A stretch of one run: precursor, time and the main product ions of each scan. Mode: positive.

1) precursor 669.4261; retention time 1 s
moz=73.048 h=57
moz=91.058 h=51
moz=133.105 h=81
moz=171.014 h=77
moz=197.012 h=157
moz=198.991 h=61
moz=210.991 h=55
moz=213.007 h=297
moz=214.986 h=274
moz=225.098 h=140
moz=229.002 h=1000
moz=230.003 h=76
moz=230.981 h=50
moz=232.998 h=24
moz=240.984 h=30
moz=247.013 h=142
moz=253.075 h=338
moz=254.963 h=63
moz=254.999 h=62
moz=256.979 h=31
moz=267.058 h=25
moz=267.091 h=385
moz=268.090 h=30
moz=268.979 h=58
moz=269.069 h=252
moz=279.180 h=120
moz=283.085 h=277
moz=283.263 h=47
moz=285.065 h=259
moz=311.062 h=172
moz=311.296 h=62
moz=323.153 h=85
moz=325.077 h=80
moz=381.141 h=106
moz=391.253 h=716
moz=392.254 h=103

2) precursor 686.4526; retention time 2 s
moz=91.058 h=37
moz=133.105 h=64
moz=171.013 h=33
moz=197.012 h=153
moz=198.992 h=36
moz=213.007 h=205
moz=214.986 h=126
moz=225.097 h=122
moz=229.002 h=889
moz=230.981 h=52
moz=232.997 h=34
moz=240.987 h=34
moz=247.013 h=132
moz=253.074 h=271
moz=254.997 h=42
moz=267.091 h=395
moz=269.070 h=263
moz=279.181 h=168
moz=283.085 h=230
moz=285.064 h=199
moz=311.061 h=153
moz=323.152 h=51
moz=325.077 h=45
moz=339.148 h=38
moz=381.140 h=159
moz=391.253 h=1000
moz=392.252 h=72
moz=567.709 h=32

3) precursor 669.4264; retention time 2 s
moz=91.058 h=84
moz=133.104 h=62
moz=171.014 h=83
moz=197.012 h=168
moz=198.992 h=77
moz=207.087 h=59
moz=210.991 h=46
moz=213.007 h=322
moz=214.986 h=244
moz=225.098 h=153
moz=229.002 h=1000
moz=230.003 h=62
moz=230.981 h=47
moz=232.997 h=70
moz=240.984 h=54
moz=247.013 h=215
moz=253.075 h=324
moz=254.963 h=68
moz=254.999 h=68
moz=256.979 h=42
moz=267.090 h=305
moz=268.979 h=47
moz=269.069 h=258
moz=270.994 h=45
moz=279.181 h=93
moz=283.085 h=217
moz=283.263 h=62
moz=285.065 h=275
moz=311.062 h=179
moz=311.295 h=49
moz=323.153 h=51
moz=325.078 h=89
moz=327.057 h=46
moz=381.141 h=116
moz=391.252 h=579
moz=392.253 h=65

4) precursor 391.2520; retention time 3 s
moz=149.024 h=89
moz=197.012 h=171
moz=198.991 h=116
moz=210.991 h=29
moz=213.007 h=328
moz=214.986 h=354
moz=229.002 h=1000
moz=230.002 h=29
moz=230.982 h=62
moz=232.997 h=110
moz=247.012 h=196
moz=248.992 h=20
moz=253.075 h=157
moz=267.091 h=72
moz=269.070 h=129
moz=285.064 h=118
moz=391.252 h=26

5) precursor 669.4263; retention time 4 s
moz=73.048 h=28
moz=77.042 h=25
moz=91.058 h=32
moz=133.105 h=39
moz=171.014 h=77
moz=197.012 h=144
moz=198.992 h=85
moz=207.087 h=34
moz=210.992 h=32
moz=213.007 h=270
moz=214.987 h=225
moz=225.098 h=171
moz=229.002 h=1000
moz=230.002 h=64
moz=230.981 h=28
moz=232.997 h=25
moz=240.983 h=39
moz=247.013 h=126
moz=253.075 h=320
moz=254.963 h=33
moz=255.000 h=40
moz=256.978 h=38
moz=267.091 h=400
moz=269.070 h=261
moz=270.994 h=26
moz=279.181 h=157
moz=283.085 h=216
moz=283.264 h=28
moz=285.065 h=288
moz=311.062 h=197
moz=311.295 h=28
moz=323.153 h=62
moz=325.078 h=34
moz=381.142 h=116
moz=391.252 h=584
moz=392.254 h=76

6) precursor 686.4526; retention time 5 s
moz=85.966 h=28
moz=91.058 h=41
moz=133.104 h=101
moz=197.012 h=133
moz=207.086 h=42
moz=213.007 h=161
moz=214.986 h=149
moz=225.099 h=62
moz=229.002 h=721
moz=230.000 h=34
moz=230.982 h=29
moz=232.997 h=45
moz=247.012 h=131
moz=251.058 h=35
moz=253.075 h=217
moz=267.090 h=288
moz=269.070 h=233
moz=279.182 h=62
moz=283.086 h=271
moz=285.064 h=239
moz=311.062 h=182
moz=323.154 h=46
moz=325.075 h=36
moz=339.148 h=43
moz=381.140 h=126
moz=391.252 h=1000
moz=392.255 h=98
moz=401.441 h=31
moz=451.216 h=35

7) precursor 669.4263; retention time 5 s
moz=91.058 h=63
moz=133.105 h=42
moz=171.014 h=90
moz=197.012 h=175
moz=198.992 h=79
moz=210.991 h=55
moz=213.007 h=315
moz=214.986 h=282
moz=225.098 h=132
moz=229.002 h=1000
moz=230.003 h=74
moz=230.981 h=41
moz=232.997 h=87
moz=240.983 h=43
moz=247.013 h=171
moz=253.075 h=321
moz=254.963 h=70
moz=254.999 h=66
moz=256.979 h=35
moz=267.090 h=334
moz=268.978 h=41
moz=269.070 h=316
moz=270.994 h=42
moz=279.181 h=97
moz=283.085 h=250
moz=283.263 h=54
moz=285.064 h=214
moz=311.062 h=210
moz=311.294 h=52
moz=323.153 h=57
moz=325.076 h=78
moz=327.058 h=23
moz=339.148 h=23
moz=381.140 h=90
moz=391.252 h=566
moz=392.254 h=71

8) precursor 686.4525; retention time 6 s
moz=75.005 h=36
moz=91.058 h=66
moz=110.888 h=34
moz=119.119 h=41
moz=133.104 h=149
moz=197.012 h=64
moz=213.007 h=142
moz=214.986 h=182
moz=225.098 h=57
moz=229.002 h=745
moz=230.000 h=58
moz=247.011 h=64
moz=253.075 h=253
moz=267.091 h=457
moz=269.070 h=294
moz=279.182 h=71
moz=283.085 h=262
moz=285.064 h=262
moz=311.063 h=163
moz=319.991 h=36
moz=323.154 h=73
moz=325.080 h=57
moz=381.139 h=147
moz=382.139 h=37
moz=391.253 h=1000
moz=391.302 h=53
moz=392.254 h=69
moz=463.417 h=38
moz=527.167 h=35
moz=571.586 h=42

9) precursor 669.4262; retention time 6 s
moz=91.058 h=78
moz=133.105 h=65
moz=171.014 h=87
moz=197.012 h=173
moz=198.992 h=74
moz=207.087 h=47
moz=210.990 h=44
moz=213.007 h=299
moz=214.986 h=246
moz=225.098 h=149
moz=229.002 h=1000
moz=230.002 h=73
moz=230.982 h=39
moz=232.997 h=88
moz=240.984 h=62
moz=247.013 h=176
moz=253.075 h=325
moz=254.964 h=60
moz=255.000 h=62
moz=267.055 h=37
moz=267.090 h=355
moz=268.979 h=48
moz=269.070 h=271
moz=279.182 h=93
moz=283.086 h=242
moz=283.263 h=48
moz=285.065 h=287
moz=311.062 h=210
moz=311.295 h=48
moz=313.079 h=44
moz=323.154 h=68
moz=325.041 h=40
moz=325.079 h=77
moz=381.141 h=116
moz=391.252 h=521
moz=392.255 h=79

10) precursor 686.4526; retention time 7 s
moz=133.104 h=58
moz=185.910 h=39
moz=197.013 h=68
moz=207.086 h=51
moz=213.007 h=209
moz=214.986 h=156
moz=225.099 h=74
moz=229.001 h=669
moz=232.998 h=65
moz=247.012 h=100
moz=253.075 h=288
moz=267.091 h=490
moz=269.069 h=220
moz=279.181 h=178
moz=283.086 h=236
moz=285.064 h=234
moz=311.063 h=86
moz=325.078 h=66
moz=327.056 h=86
moz=381.142 h=71
moz=391.206 h=44
moz=391.253 h=1000
moz=392.255 h=87

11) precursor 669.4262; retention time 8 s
moz=73.048 h=52
moz=91.058 h=67
moz=133.105 h=57
moz=171.014 h=90
moz=197.012 h=175
moz=198.991 h=54
moz=207.087 h=50
moz=209.103 h=46
moz=210.991 h=63
moz=213.007 h=341
moz=214.986 h=244
moz=225.098 h=164
moz=229.002 h=1000
moz=230.001 h=67
moz=232.997 h=72
moz=240.983 h=56
moz=247.013 h=144
moz=253.075 h=384
moz=254.963 h=80
moz=254.999 h=80
moz=267.058 h=33
moz=267.090 h=383
moz=268.979 h=46
moz=269.070 h=302
moz=279.182 h=133
moz=283.085 h=262
moz=285.064 h=255
moz=311.062 h=172
moz=311.295 h=70
moz=313.077 h=30
moz=323.153 h=76
moz=325.078 h=70
moz=327.056 h=52
moz=381.140 h=136
moz=391.252 h=660
moz=392.255 h=137

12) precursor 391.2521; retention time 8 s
moz=149.024 h=167
moz=197.013 h=180
moz=198.992 h=152
moz=210.991 h=37
moz=213.007 h=271
moz=214.006 h=21
moz=214.986 h=380
moz=229.002 h=1000
moz=230.003 h=83
moz=230.982 h=36
moz=232.997 h=126
moz=247.013 h=209
moz=248.992 h=29
moz=253.075 h=189
moz=267.091 h=118
moz=269.071 h=123
moz=270.069 h=20
moz=283.086 h=41
moz=285.065 h=151
moz=391.253 h=27

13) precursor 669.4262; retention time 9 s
moz=77.043 h=32
moz=91.058 h=68
moz=133.104 h=60
moz=171.014 h=62
moz=197.012 h=149
moz=198.991 h=89
moz=207.087 h=57
moz=209.103 h=23
moz=210.992 h=25
moz=213.007 h=305
moz=214.987 h=210
moz=225.098 h=142
moz=229.002 h=1000
moz=230.003 h=59
moz=230.981 h=30
moz=232.997 h=58
moz=247.013 h=152
moz=253.075 h=312
moz=254.076 h=24
moz=254.963 h=59
moz=255.000 h=63
moz=267.090 h=380
moz=268.980 h=24
moz=269.070 h=271
moz=279.181 h=89
moz=283.085 h=279
moz=285.065 h=232
moz=311.062 h=199
moz=313.076 h=25
moz=323.152 h=62
moz=325.041 h=28
moz=325.077 h=59
moz=381.140 h=135
moz=383.155 h=28
moz=391.252 h=721
moz=392.253 h=86

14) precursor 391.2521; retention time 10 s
moz=149.024 h=116
moz=197.012 h=188
moz=198.991 h=138
moz=210.990 h=29
moz=213.007 h=315
moz=214.007 h=28
moz=214.986 h=371
moz=229.002 h=1000
moz=230.002 h=67
moz=230.981 h=58
moz=232.997 h=131
moz=247.012 h=202
moz=248.992 h=54
moz=253.075 h=146
moz=267.090 h=96
moz=269.068 h=125
moz=283.085 h=36
moz=285.064 h=117

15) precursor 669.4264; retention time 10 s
moz=91.058 h=57
moz=133.105 h=72
moz=171.014 h=87
moz=197.012 h=161
moz=198.991 h=67
moz=207.088 h=54
moz=210.991 h=45
moz=213.007 h=276
moz=214.987 h=261
moz=225.097 h=119
moz=229.002 h=1000
moz=230.002 h=51
moz=230.981 h=48
moz=232.997 h=54
moz=240.984 h=45
moz=247.013 h=127
moz=253.075 h=323
moz=254.964 h=61
moz=255.000 h=63
moz=256.978 h=44
moz=267.090 h=322
moz=268.979 h=39
moz=269.069 h=247
moz=270.995 h=45
moz=279.181 h=101
moz=283.085 h=220
moz=283.264 h=40
moz=285.065 h=221
moz=311.062 h=172
moz=311.295 h=38
moz=323.155 h=70
moz=325.077 h=74
moz=327.057 h=41
moz=381.140 h=94
moz=391.252 h=447
moz=392.255 h=78

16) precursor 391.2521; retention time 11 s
moz=149.024 h=139
moz=197.012 h=231
moz=198.991 h=99
moz=210.989 h=31
moz=213.007 h=326
moz=214.986 h=344
moz=229.002 h=1000
moz=230.002 h=78
moz=230.980 h=39
moz=232.996 h=139
moz=247.013 h=201
moz=248.992 h=44
moz=253.075 h=219
moz=265.076 h=21
moz=267.090 h=93
moz=269.069 h=200
moz=283.085 h=78
moz=285.065 h=176
moz=391.252 h=37

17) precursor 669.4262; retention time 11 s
moz=91.058 h=77
moz=133.105 h=91
moz=171.014 h=74
moz=197.012 h=183
moz=198.992 h=60
moz=207.088 h=50
moz=213.007 h=312
moz=214.986 h=244
moz=225.098 h=166
moz=229.002 h=1000
moz=230.002 h=77
moz=230.981 h=41
moz=232.997 h=84
moz=240.984 h=51
moz=247.012 h=227
moz=248.991 h=38
moz=253.075 h=352
moz=254.964 h=61
moz=255.000 h=70
moz=267.090 h=397
moz=268.978 h=52
moz=269.070 h=327
moz=270.994 h=37
moz=279.182 h=131
moz=283.085 h=236
moz=283.263 h=37
moz=285.065 h=288
moz=311.062 h=192
moz=311.295 h=50
moz=323.154 h=73
moz=325.041 h=40
moz=325.078 h=92
moz=381.141 h=132
moz=383.153 h=49
moz=391.252 h=680
moz=392.254 h=107

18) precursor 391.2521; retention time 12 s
moz=149.024 h=117
moz=197.012 h=131
moz=198.991 h=121
moz=210.992 h=23
moz=213.007 h=338
moz=214.986 h=464
moz=217.001 h=27
moz=229.002 h=1000
moz=230.003 h=85
moz=230.982 h=31
moz=232.997 h=124
moz=247.012 h=229
moz=248.992 h=34
moz=253.075 h=157
moz=267.090 h=98
moz=269.070 h=159
moz=283.086 h=76
moz=285.065 h=128
moz=391.253 h=24

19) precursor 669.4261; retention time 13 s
moz=91.058 h=71
moz=133.105 h=76
moz=171.015 h=90
moz=197.012 h=169
moz=198.992 h=72
moz=210.991 h=40
moz=213.007 h=302
moz=214.986 h=240
moz=225.098 h=151
moz=229.002 h=1000
moz=230.003 h=61
moz=230.981 h=59
moz=232.997 h=83
moz=240.984 h=41
moz=247.012 h=214
moz=248.991 h=38
moz=253.075 h=348
moz=254.963 h=70
moz=255.000 h=61
moz=261.170 h=41
moz=267.090 h=377
moz=269.070 h=280
moz=270.995 h=37
moz=279.181 h=127
moz=283.085 h=277
moz=283.264 h=35
moz=285.065 h=279
moz=311.062 h=180
moz=313.078 h=36
moz=323.155 h=77
moz=325.078 h=86
moz=327.056 h=38
moz=381.140 h=125
moz=383.157 h=44
moz=391.252 h=684
moz=392.256 h=76

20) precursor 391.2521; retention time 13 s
moz=71.087 h=26
moz=149.024 h=134
moz=196.975 h=21
moz=197.012 h=152
moz=198.992 h=115
moz=210.991 h=34
moz=213.007 h=281
moz=214.986 h=349
moz=229.002 h=1000
moz=230.002 h=34
moz=230.981 h=62
moz=232.997 h=112
moz=247.012 h=177
moz=248.992 h=31
moz=253.075 h=140
moz=267.090 h=81
moz=269.070 h=132
moz=283.085 h=33
moz=285.065 h=117
moz=391.253 h=29

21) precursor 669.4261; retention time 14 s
moz=91.058 h=81
moz=133.105 h=60
moz=171.015 h=86
moz=197.013 h=136
moz=198.992 h=65
moz=207.087 h=50
moz=210.992 h=35
moz=213.007 h=314
moz=214.987 h=224
moz=225.098 h=135
moz=229.002 h=1000
moz=230.002 h=57
moz=232.996 h=58
moz=240.983 h=24
moz=247.012 h=141
moz=253.075 h=344
moz=254.963 h=35
moz=255.000 h=63
moz=256.978 h=24
moz=261.171 h=54
moz=267.057 h=29
moz=267.090 h=386
moz=268.092 h=29
moz=269.070 h=259
moz=279.180 h=104
moz=283.086 h=251
moz=285.064 h=229
moz=311.062 h=226
moz=323.152 h=100
moz=325.078 h=76
moz=327.058 h=25
moz=327.093 h=26
moz=381.140 h=122
moz=391.253 h=770
moz=392.254 h=113
moz=395.158 h=24

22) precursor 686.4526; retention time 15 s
moz=91.058 h=42
moz=104.138 h=31
moz=171.014 h=30
moz=197.012 h=73
moz=210.808 h=32
moz=210.992 h=36
moz=213.008 h=229
moz=214.986 h=104
moz=225.098 h=73
moz=229.002 h=633
moz=247.013 h=147
moz=251.059 h=37
moz=253.075 h=331
moz=267.091 h=412
moz=269.069 h=236
moz=279.181 h=59
moz=283.085 h=281
moz=285.063 h=203
moz=311.062 h=171
moz=323.154 h=68
moz=325.078 h=44
moz=381.140 h=141
moz=391.252 h=1000
moz=392.255 h=132
moz=426.972 h=32

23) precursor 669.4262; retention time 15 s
moz=91.058 h=93
moz=133.104 h=49
moz=171.014 h=83
moz=197.012 h=160
moz=198.991 h=52
moz=207.087 h=35
moz=209.104 h=27
moz=210.990 h=45
moz=213.007 h=392
moz=214.986 h=291
moz=225.097 h=166
moz=229.002 h=1000
moz=230.002 h=50
moz=230.981 h=32
moz=240.984 h=49
moz=247.012 h=117
moz=251.062 h=27
moz=253.075 h=432
moz=254.962 h=77
moz=255.000 h=88
moz=256.980 h=39
moz=267.057 h=56
moz=267.090 h=427
moz=269.069 h=333
moz=279.181 h=118
moz=283.086 h=310
moz=285.065 h=239
moz=311.062 h=246
moz=323.152 h=34
moz=325.077 h=111
moz=327.057 h=41
moz=341.072 h=26
moz=381.140 h=184
moz=391.252 h=796
moz=392.254 h=113
moz=472.161 h=26

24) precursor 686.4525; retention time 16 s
moz=89.041 h=34
moz=91.058 h=52
moz=133.105 h=47
moz=171.015 h=36
moz=197.012 h=178
moz=198.991 h=38
moz=210.991 h=34
moz=213.007 h=251
moz=214.986 h=251
moz=225.098 h=82
moz=228.981 h=57
moz=229.002 h=1000
moz=232.996 h=39
moz=247.012 h=186
moz=251.059 h=39
moz=253.075 h=364
moz=254.964 h=35
moz=261.169 h=42
moz=267.090 h=371
moz=269.071 h=272
moz=279.181 h=156
moz=283.087 h=336
moz=285.064 h=214
moz=311.062 h=170
moz=323.152 h=68
moz=325.078 h=49
moz=391.252 h=984
moz=392.257 h=70
moz=420.308 h=46
moz=585.325 h=40

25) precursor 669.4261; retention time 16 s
moz=91.058 h=57
moz=133.104 h=73
moz=171.014 h=83
moz=197.012 h=168
moz=198.991 h=72
moz=207.087 h=46
moz=209.103 h=41
moz=210.991 h=41
moz=213.007 h=291
moz=214.986 h=227
moz=225.097 h=130
moz=229.002 h=1000
moz=230.002 h=62
moz=230.981 h=53
moz=232.996 h=52
moz=240.984 h=41
moz=247.013 h=125
moz=253.075 h=292
moz=254.963 h=48
moz=255.001 h=58
moz=256.978 h=35
moz=267.091 h=321
moz=268.979 h=33
moz=269.070 h=271
moz=270.994 h=40
moz=279.182 h=111
moz=283.085 h=212
moz=285.065 h=227
moz=311.062 h=201
moz=323.153 h=68
moz=325.078 h=73
moz=327.057 h=35
moz=339.147 h=35
moz=381.141 h=110
moz=391.252 h=598
moz=392.254 h=74

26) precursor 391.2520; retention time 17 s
moz=149.024 h=131
moz=197.013 h=189
moz=198.991 h=111
moz=210.991 h=60
moz=213.007 h=381
moz=214.986 h=399
moz=229.002 h=1000
moz=230.002 h=69
moz=230.981 h=86
moz=232.997 h=155
moz=247.013 h=216
moz=248.991 h=34
moz=253.075 h=230
moz=267.090 h=111
moz=269.070 h=144
moz=283.086 h=72
moz=285.065 h=121
moz=391.250 h=25

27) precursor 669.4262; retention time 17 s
moz=91.058 h=71
moz=133.105 h=76
moz=171.015 h=95
moz=197.012 h=125
moz=198.991 h=25
moz=207.087 h=27
moz=210.991 h=25
moz=213.007 h=270
moz=214.986 h=213
moz=225.097 h=137
moz=229.002 h=1000
moz=230.002 h=71
moz=230.981 h=52
moz=232.996 h=67
moz=240.983 h=55
moz=247.013 h=161
moz=253.075 h=347
moz=254.963 h=64
moz=254.999 h=60
moz=267.057 h=30
moz=267.090 h=368
moz=268.091 h=28
moz=269.069 h=247
moz=270.993 h=43
moz=279.182 h=120
moz=283.085 h=228
moz=285.065 h=249
moz=303.075 h=46
moz=311.062 h=179
moz=313.076 h=25
moz=323.152 h=64
moz=325.041 h=37
moz=325.078 h=82
moz=381.141 h=121
moz=391.252 h=621
moz=392.254 h=108

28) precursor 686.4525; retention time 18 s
moz=51.905 h=31
moz=91.058 h=30
moz=127.896 h=30
moz=133.104 h=53
moz=140.083 h=26
moz=156.020 h=28
moz=197.012 h=173
moz=198.991 h=60
moz=213.007 h=214
moz=214.986 h=138
moz=225.098 h=121
moz=229.002 h=727
moz=240.984 h=31
moz=247.012 h=192
moz=253.074 h=316
moz=254.962 h=45
moz=254.999 h=46
moz=267.056 h=34
moz=267.061 h=40
moz=267.090 h=399
moz=269.070 h=237
moz=279.181 h=144
moz=283.085 h=235
moz=285.064 h=282
moz=311.063 h=125
moz=323.152 h=52
moz=325.078 h=48
moz=381.141 h=146
moz=391.253 h=1000
moz=392.253 h=119
moz=501.220 h=30
moz=609.898 h=34

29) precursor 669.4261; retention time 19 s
moz=91.058 h=53
moz=133.105 h=84
moz=171.014 h=100
moz=197.012 h=200
moz=198.991 h=67
moz=207.086 h=25
moz=210.991 h=76
moz=213.007 h=275
moz=214.986 h=210
moz=225.098 h=143
moz=229.002 h=1000
moz=230.003 h=69
moz=230.981 h=23
moz=232.997 h=72
moz=240.984 h=51
moz=247.012 h=164
moz=253.074 h=315
moz=254.963 h=51
moz=254.999 h=55
moz=256.977 h=24
moz=261.171 h=24
moz=267.090 h=354
moz=269.070 h=272
moz=270.995 h=51
moz=279.182 h=106
moz=283.085 h=239
moz=285.064 h=250
moz=311.063 h=167
moz=323.152 h=68
moz=325.044 h=37
moz=325.079 h=67
moz=327.057 h=25
moz=381.142 h=105
moz=383.156 h=25
moz=391.252 h=575
moz=392.254 h=63

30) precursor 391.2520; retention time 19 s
moz=149.024 h=104
moz=197.012 h=155
moz=198.991 h=99
moz=210.991 h=49
moz=213.007 h=305
moz=214.986 h=330
moz=215.986 h=25
moz=229.002 h=1000
moz=230.002 h=63
moz=230.981 h=55
moz=232.997 h=146
moz=247.012 h=200
moz=248.991 h=20
moz=253.074 h=168
moz=267.090 h=77
moz=269.070 h=134
moz=283.084 h=65
moz=285.064 h=89
moz=391.251 h=52

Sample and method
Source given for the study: environmental samples
Material: fracking fluid
Method: hydroxyl derivatization
Study: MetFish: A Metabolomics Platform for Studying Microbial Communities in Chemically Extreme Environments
